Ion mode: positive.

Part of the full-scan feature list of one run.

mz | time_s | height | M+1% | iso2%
576.505 | 1007 | 5.6e1 | - | -
552.139 | 1007 | 4.7e1 | - | -
621.577 | 1007 | 3.5e1 | - | -
647.587 | 1007 | 3.1e1 | - | -
102.081 | 1007 | 1.9e1 | - | -
518.422 | 1007 | 1.8e1 | - | -
430.885 | 1007 | 1.8e1 | - | -
170.094 | 1007 | 1.6e1 | - | -
580.545 | 1007 | 7.3e1 | - | -
554.522 | 1007 | 6.3e1 | - | -
559.063 | 1007 | 3.6e1 | - | -
589.492 | 1007 | 3.5e1 | - | -
546.072 | 1007 | 2.6e1 | - | -
675.609 | 1007 | 2.3e1 | - | -
568.533 | 1008 | 6.3e1 | - | -
652.616 | 1008 | 4.3e1 | - | -
539.500 | 1008 | 3.9e1 | - | -
692.654 | 1008 | 3.8e1 | - | -
521.105 | 1008 | 3.3e1 | - | -
667.631 | 1008 | 2.8e1 | - | -
765.414 | 1008 | 2.4e1 | - | -
124.092 | 1008 | 1.4e1 | - | -
620.564 | 1008 | 7.2e1 | - | -
621.399 | 1008 | 4.6e1 | - | -
658.573 | 1008 | 4.6e1 | - | -
633.567 | 1008 | 3.4e1 | - | -
619.409 | 1008 | 3.0e1 | - | -
543.410 | 1008 | 1.9e1 | - | -
568.540 | 1009 | 5.9e1 | - | -
560.479 | 1009 | 3.9e1 | - | -
629.535 | 1009 | 3.1e1 | - | -
671.571 | 1009 | 2.3e1 | - | -
641.535 | 1009 | 2.0e1 | - | -
567.317 | 1009 | 1.5e1 | - | -
471.313 | 1009 | 1.5e1 | - | -
603.514 | 1009 | 4.2e1 | - | -
567.527 | 1009 | 3.9e1 | - | -
441.288 | 1009 | 3.5e1 | - | -
822.466 | 1009 | 2.0e1 | - | -
250.171 | 1009 | 1.6e1 | - | -
548.481 | 1010 | 4.7e1 | - | -
635.571 | 1010 | 4.1e1 | - | -
684.577 | 1010 | 3.2e1 | - | -
485.324 | 1010 | 1.6e1 | - | -
622.573 | 1010 | 7.6e1 | - | -
662.607 | 1010 | 6.6e1 | - | -
624.588 | 1010 | 5.7e1 | - | -
672.590 | 1010 | 4.4e1 | - | -
631.526 | 1010 | 4.0e1 | - | -
614.515 | 1010 | 3.8e1 | - | -
512.478 | 1010 | 3.7e1 | - | -
661.591 | 1010 | 3.3e1 | - | -
659.577 | 1010 | 2.5e1 | - | -
559.468 | 1010 | 2.3e1 | - | -
500.485 | 1010 | 1.4e1 | - | -
622.583 | 1011 | 6.9e1 | - | -
634.582 | 1011 | 7.1e1 | - | -
644.559 | 1011 | 4.8e1 | - | -
605.532 | 1011 | 4.7e1 | - | -
526.498 | 1011 | 3.8e1 | - | -
698.593 | 1011 | 2.5e1 | - | -
509.451 | 1011 | 2.1e1 | - | -
527.510 | 1011 | 2.0e1 | - | -
582.550 | 1012 | 7.4e1 | - | -
144.986 | 1012 | 5.6e1 | - | -
676.617 | 1012 | 5.0e1 | - | -
638.608 | 1012 | 4.6e1 | - | -
549.480 | 1012 | 3.0e1 | - | -
487.334 | 1012 | 2.2e1 | - | -
558.453 | 1012 | 1.9e1 | - | -
149.025 | 1012 | 1.8e1 | - | -
646.578 | 1012 | 7.0e1 | - | -
591.521 | 1012 | 4.3e1 | - | -
129.991 | 1012 | 3.6e1 | - | -
615.517 | 1012 | 3.3e1 | - | -
639.598 | 1012 | 3.1e1 | - | -
625.607 | 1012 | 2.8e1 | - | -
102.088 | 1012 | 2.3e1 | - | -
625.471 | 1012 | 2.0e1 | - | -
516.422 | 1012 | 1.5e1 | - | -
513.482 | 1012 | 1.5e1 | - | -
604.531 | 1013 | 7.1e1 | - | -
550.496 | 1013 | 6.4e1 | - | -
664.616 | 1013 | 5.0e1 | - | -
674.597 | 1013 | 4.6e1 | - | -
579.524 | 1013 | 4.3e1 | - | -
492.412 | 1013 | 2.3e1 | - | -
669.587 | 1013 | 2.0e1 | - | -
519.432 | 1013 | 2.0e1 | - | -
401.921 | 1013 | 2.0e1 | - | -
518.441 | 1013 | 1.8e1 | - | -
634.576 | 1013 | 7.5e1 | - | -
652.619 | 1013 | 5.3e1 | - | -
393.278 | 1013 | 5.1e1 | - | -
273.155 | 1013 | 4.4e1 | - | -
229.134 | 1013 | 3.9e1 | - | -
716.633 | 1013 | 2.8e1 | - | -
568.535 | 1014 | 6.3e1 | - | -
596.567 | 1014 | 5.9e1 | - | -
660.586 | 1014 | 5.0e1 | - | -
678.641 | 1014 | 4.7e1 | - | -
583.556 | 1014 | 3.4e1 | - | -
668.580 | 1014 | 2.9e1 | - | -
146.979 | 1014 | 2.2e1 | - | -
545.431 | 1014 | 2.0e1 | - | -
484.461 | 1014 | 1.6e1 | - | -
651.598 | 1014 | 5.0e1 | - | -
607.545 | 1014 | 5.0e1 | - | -
588.499 | 1014 | 5.0e1 | - | -
654.570 | 1014 | 4.3e1 | - | -
540.503 | 1014 | 4.2e1 | - | -
670.579 | 1014 | 3.2e1 | - | -
627.506 | 1014 | 2.9e1 | - | -
535.449 | 1014 | 2.7e1 | - | -
304.963 | 1014 | 2.3e1 | - | -
517.417 | 1014 | 1.9e1 | - | -
506.439 | 1014 | 1.9e1 | - | -
103.961 | 1014 | 1.6e1 | - | -
630.547 | 1015 | 5.6e1 | - | -
158.965 | 1015 | 3.9e1 | - | -
563.487 | 1015 | 3.6e1 | - | -
498.479 | 1015 | 2.3e1 | - | -
359.224 | 1015 | 1.5e1 | - | -
632.560 | 1015 | 6.8e1 | 66 | -
578.523 | 1015 | 6.7e1 | - | -
619.543 | 1015 | 5.2e1 | - | -
579.515 | 1015 | 4.7e1 | - | -
524.481 | 1015 | 4.4e1 | - | -
553.516 | 1015 | 4.0e1 | - | -
601.496 | 1015 | 3.6e1 | - | -
551.500 | 1015 | 3.4e1 | - | -
555.531 | 1015 | 2.9e1 | - | -
523.456 | 1015 | 2.6e1 | - | -
598.570 | 1015 | 2.5e1 | - | -
496.454 | 1015 | 2.3e1 | - | -
684.609 | 1015 | 2.0e1 | - | -
766.684 | 1015 | 1.7e1 | - | -
265.957 | 1016 | 5.9e1 | - | -
692.647 | 1016 | 4.1e1 | - | -
702.628 | 1016 | 3.6e1 | - | -
534.461 | 1016 | 3.5e1 | - | -
628.524 | 1016 | 3.2e1 | - | -
655.557 | 1016 | 3.0e1 | - | -
537.486 | 1016 | 2.7e1 | - | -
471.315 | 1016 | 1.6e1 | - | -
603.518 | 1016 | 3.4e1 | - | -
586.491 | 1016 | 3.3e1 | - | -
215.122 | 1016 | 3.1e1 | - | -
656.559 | 1016 | 3.0e1 | - | -
226.947 | 1017 | 6.1e1 | - | -
635.580 | 1017 | 3.3e1 | - | -
570.552 | 1017 | 3.1e1 | - | -
548.475 | 1017 | 4.5e1 | - | -
560.486 | 1017 | 3.4e1 | - | -
612.491 | 1017 | 2.3e1 | - | -
482.430 | 1017 | 1.7e1 | - | -
514.495 | 1017 | 1.6e1 | - | -
186.148 | 1017 | 1.5e1 | - | -
658.583 | 1018 | 3.8e1 | - | -
953.541 | 1018 | 2.4e1 | - | -
278.201 | 1018 | 3.0e1 | - | -
146.982 | 1018 | 2.7e1 | - | -
951.473 | 1018 | 1.7e1 | - | -
337.719 | 1019 | 3.8e1 | - | -
545.441 | 1019 | 2.4e1 | - | -
595.440 | 1019 | 1.8e1 | - | -
408.298 | 1019 | 6.2e1 | - | -
240.226 | 1019 | 5.6e1 | - | -
1274.814 | 1019 | 3.2e1 | - | -
342.037 | 1020 | 7.8e1 | - | -
284.176 | 1020 | 7.6e1 | - | -
649.597 | 1020 | 7.5e1 | - | -
376.305 | 1020 | 6.9e1 | - | -
175.148 | 1020 | 3.8e1 | - | -
431.303 | 1020 | 3.6e1 | - | -
212.199 | 1020 | 3.5e1 | - | -
677.384 | 1020 | 3.5e1 | - | -
617.538 | 1020 | 2.6e1 | - | -
312.167 | 1020 | 2.3e1 | - | -
384.327 | 1020 | 2.2e1 | - | -
680.623 | 1020 | 6.0e1 | - | -
193.157 | 1020 | 5.7e1 | - | -
282.269 | 1020 | 4.8e1 | - | -
304.291 | 1020 | 4.2e1 | - | -
390.284 | 1020 | 3.1e1 | - | -
336.308 | 1020 | 2.9e1 | - | -
377.299 | 1020 | 2.6e1 | - | -
547.454 | 1020 | 1.9e1 | - | -
962.484 | 1021 | 6.4e1 | - | -
208.162 | 1021 | 1.5e1 | - | -
198.179 | 1021 | 3.6e1 | - | -
1028.473 | 1021 | 3.0e1 | - | -
173.131 | 1021 | 2.5e1 | - | -
593.363 | 1022 | 3.7e1 | - | -
1066.481 | 1022 | 3.2e1 | - | -
620.573 | 1022 | 7.9e1 | - | -
934.437 | 1022 | 7.7e1 | - | -
613.457 | 1022 | 6.2e1 | - | -
1027.485 | 1022 | 5.5e1 | - | -
540.515 | 1022 | 4.0e1 | - | -
533.433 | 1022 | 2.2e1 | - | -
559.334 | 1022 | 1.4e1 | - | -
1027.468 | 1023 | 5.6e1 | - | -
587.477 | 1023 | 3.5e1 | - | -
915.384 | 1023 | 3.0e1 | - | -
671.579 | 1023 | 2.4e1 | - | -
186.149 | 1023 | 1.7e1 | - | -
577.505 | 1023 | 4.3e1 | - | -
589.492 | 1023 | 3.8e1 | - | -
700.614 | 1023 | 3.1e1 | - | -
921.371 | 1023 | 1.5e1 | - | -
650.614 | 1024 | 7.2e1 | - | -
853.392 | 1024 | 6.8e1 | - | -
616.531 | 1024 | 6.5e1 | - | -
524.481 | 1024 | 4.9e1 | - | -
716.638 | 1024 | 4.1e1 | - | -
551.486 | 1024 | 3.1e1 | - | -
559.455 | 1024 | 2.6e1 | - | -
712.613 | 1024 | 1.9e1 | - | -
652.624 | 1024 | 7.8e1 | - | -
576.509 | 1024 | 6.6e1 | - | -
591.524 | 1024 | 4.6e1 | - | -
694.630 | 1024 | 4.5e1 | - | -
619.537 | 1024 | 4.4e1 | - | -
553.505 | 1024 | 4.2e1 | - | -
615.505 | 1024 | 3.8e1 | - | -
687.596 | 1024 | 2.0e1 | - | -
604.540 | 1025 | 7.9e1 | - | -
624.587 | 1025 | 7.0e1 | - | -
554.523 | 1025 | 5.7e1 | - | -
567.516 | 1025 | 5.0e1 | - | -
702.640 | 1025 | 4.5e1 | - | -
588.508 | 1025 | 6.0e1 | - | -
605.524 | 1025 | 5.1e1 | - | -
623.575 | 1025 | 4.9e1 | - | -
534.465 | 1025 | 3.9e1 | - | -
229.133 | 1025 | 3.2e1 | - | -
859.547 | 1025 | 3.1e1 | - | -
744.658 | 1025 | 2.7e1 | - | -
1028.489 | 1025 | 2.6e1 | - | -
103.961 | 1025 | 1.9e1 | - | -
678.629 | 1026 | 6.4e1 | - | -
579.517 | 1026 | 5.0e1 | - | -
525.479 | 1026 | 3.0e1 | - | -
478.402 | 1026 | 2.0e1 | - | -
652.603 | 1026 | 7.2e1 | - | -
443.301 | 1026 | 4.8e1 | - | -
670.579 | 1026 | 4.2e1 | - | -
549.480 | 1026 | 3.6e1 | - | -
629.533 | 1026 | 3.4e1 | - | -
539.488 | 1026 | 3.3e1 | - | -
752.470 | 1026 | 2.9e1 | - | -
484.448 | 1026 | 2.4e1 | - | -
742.654 | 1026 | 2.3e1 | - | -
650.606 | 1027 | 7.8e1 | - | -
550.492 | 1027 | 7.8e1 | 52 | -
526.503 | 1027 | 4.7e1 | - | -
522.471 | 1027 | 4.5e1 | - | -
368.377 | 1027 | 2.4e1 | - | -
517.410 | 1027 | 1.9e1 | - | -
586.489 | 1027 | 3.6e1 | - | -
664.393 | 1027 | 3.5e1 | - | -
182.192 | 1027 | 3.3e1 | - | -
742.437 | 1027 | 2.5e1 | - | -
756.678 | 1027 | 2.0e1 | - | -
680.624 | 1028 | 5.9e1 | - | -
894.413 | 1028 | 3.7e1 | - | -
569.548 | 1028 | 3.5e1 | - | -
515.333 | 1028 | 2.9e1 | - | -
401.915 | 1028 | 2.2e1 | - | -
504.403 | 1028 | 2.1e1 | - | -
617.528 | 1028 | 4.7e1 | - | -
709.454 | 1028 | 4.6e1 | - | -
512.479 | 1028 | 4.1e1 | - | -
611.596 | 1028 | 4.1e1 | - | -
496.448 | 1028 | 2.8e1 | 48 | -
548.482 | 1029 | 6.0e1 | - | -
692.649 | 1029 | 6.0e1 | - | -
595.554 | 1029 | 5.8e1 | - | -
690.631 | 1029 | 5.6e1 | - | -
623.583 | 1029 | 5.5e1 | - | -
572.470 | 1029 | 3.9e1 | - | -
619.548 | 1029 | 5.6e1 | - | -
581.542 | 1029 | 5.3e1 | - | -
617.538 | 1029 | 4.7e1 | - | -
633.563 | 1029 | 4.6e1 | - | -
562.496 | 1030 | 6.5e1 | - | -
702.620 | 1030 | 5.2e1 | - | -
534.464 | 1030 | 4.5e1 | - | -
663.621 | 1030 | 3.3e1 | - | -
722.680 | 1030 | 3.2e1 | - | -
740.644 | 1030 | 2.2e1 | - | -
611.473 | 1030 | 1.9e1 | - | -
607.549 | 1030 | 7.1e1 | - | -
706.646 | 1030 | 5.8e1 | - | -
549.479 | 1030 | 4.2e1 | - | -
531.351 | 1030 | 4.1e1 | - | -
720.652 | 1030 | 3.8e1 | - | -
651.615 | 1030 | 3.8e1 | - | -
584.555 | 1030 | 3.1e1 | - | -
525.486 | 1030 | 2.8e1 | - | -
671.556 | 1030 | 2.7e1 | - | -
102.095 | 1030 | 2.6e1 | - | -
689.106 | 1030 | 2.2e1 | - | -
687.156 | 1030 | 1.6e1 | - | -
124.091 | 1030 | 1.4e1 | - | -
609.565 | 1031 | 6.7e1 | - | -
688.614 | 1031 | 6.4e1 | - | -
565.512 | 1031 | 5.2e1 | - | -
413.250 | 1031 | 5.2e1 | - | -
631.542 | 1031 | 4.5e1 | - | -
520.453 | 1031 | 4.1e1 | - | -
684.590 | 1031 | 3.9e1 | - | -
859.535 | 1031 | 3.8e1 | - | -
457.285 | 1031 | 2.7e1 | - | -
545.457 | 1031 | 2.5e1 | - | -
527.396 | 1031 | 1.3e1 | - | -
664.616 | 1031 | 7.8e1 | - | -
638.608 | 1031 | 6.9e1 | - | -
522.466 | 1031 | 4.9e1 | - | -
684.155 | 1031 | 4.7e1 | - | -
551.500 | 1031 | 4.3e1 | - | -
734.714 | 1031 | 2.6e1 | - | -
674.596 | 1032 | 6.2e1 | - | -
591.515 | 1032 | 6.0e1 | - | -
560.491 | 1032 | 5.0e1 | - | -
635.580 | 1032 | 4.6e1 | - | -
693.635 | 1032 | 3.9e1 | - | -
362.907 | 1032 | 3.7e1 | - | -
541.521 | 1032 | 2.6e1 | - | -
566.857 | 1032 | 2.6e1 | - | -
666.622 | 1032 | 7.2e1 | - | -
672.588 | 1032 | 5.8e1 | - | -
581.535 | 1032 | 5.5e1 | - | -
612.599 | 1032 | 3.1e1 | - | -
541.529 | 1032 | 2.7e1 | - | -
644.562 | 1033 | 6.6e1 | 66 | -
628.540 | 1033 | 5.8e1 | - | -
658.574 | 1033 | 5.7e1 | - | -
649.605 | 1033 | 4.5e1 | - | -
655.551 | 1033 | 3.6e1 | - | -
559.469 | 1033 | 2.8e1 | - | -
533.447 | 1033 | 2.5e1 | - | -
860.532 | 1033 | 2.2e1 | - | -
678.614 | 1034 | 7.4e1 | - | -
616.529 | 1034 | 6.9e1 | - | -
692.633 | 1034 | 6.3e1 | - | -
524.481 | 1034 | 6.1e1 | - | -
600.508 | 1034 | 4.4e1 | - | -
469.892 | 1034 | 3.3e1 | - | -
304.966 | 1034 | 3.3e1 | - | -
492.431 | 1034 | 1.8e1 | - | -
674.604 | 1034 | 7.1e1 | - | -
621.568 | 1034 | 5.6e1 | - | -
469.905 | 1034 | 2.9e1 | - | -
673.855 | 1034 | 1.6e1 | - | -
633.555 | 1035 | 6.5e1 | - | -
661.574 | 1035 | 4.1e1 | - | -
487.336 | 1035 | 3.9e1 | - | -
601.498 | 1035 | 3.9e1 | - | -
587.480 | 1035 | 3.8e1 | - | -
713.628 | 1035 | 2.1e1 | - | -
490.393 | 1035 | 1.4e1 | - | -
647.578 | 1035 | 5.3e1 | - | -
714.617 | 1035 | 4.7e1 | - | -
715.608 | 1035 | 2.7e1 | - | -
466.405 | 1035 | 2.2e1 | - | -
772.684 | 1035 | 2.2e1 | - | -
783.615 | 1035 | 2.2e1 | - | -
383.262 | 1035 | 1.8e1 | - | -
493.420 | 1035 | 1.8e1 | - | -
562.499 | 1036 | 5.9e1 | - | -
273.158 | 1036 | 5.5e1 | - | -
589.509 | 1036 | 5.4e1 | - | -
684.596 | 1036 | 4.4e1 | - | -
600.499 | 1036 | 4.4e1 | - | -
182.192 | 1036 | 3.6e1 | - | -
584.447 | 1036 | 2.9e1 | - | -
494.434 | 1036 | 2.4e1 | - | -
506.432 | 1036 | 2.4e1 | - | -
548.484 | 1036 | 5.5e1 | - | -
615.515 | 1036 | 4.1e1 | - | -
745.543 | 1036 | 2.0e1 | - | -
738.632 | 1036 | 1.8e1 | - | -
455.287 | 1036 | 1.7e1 | - | -
567.524 | 1037 | 5.9e1 | - | -
591.514 | 1037 | 5.8e1 | - | -
720.653 | 1037 | 5.4e1 | - | -
673.600 | 1037 | 3.4e1 | - | -
215.120 | 1037 | 3.4e1 | - | -
730.651 | 1037 | 3.2e1 | - | -
569.545 | 1037 | 3.2e1 | - | -
570.428 | 1037 | 2.5e1 | - | -
186.147 | 1037 | 2.1e1 | - | -
649.599 | 1037 | 6.0e1 | - | -
698.618 | 1037 | 4.4e1 | - | -
598.575 | 1037 | 4.1e1 | - | -
629.522 | 1037 | 3.7e1 | - | -
512.492 | 1037 | 3.6e1 | - | -
570.560 | 1037 | 3.0e1 | - | -
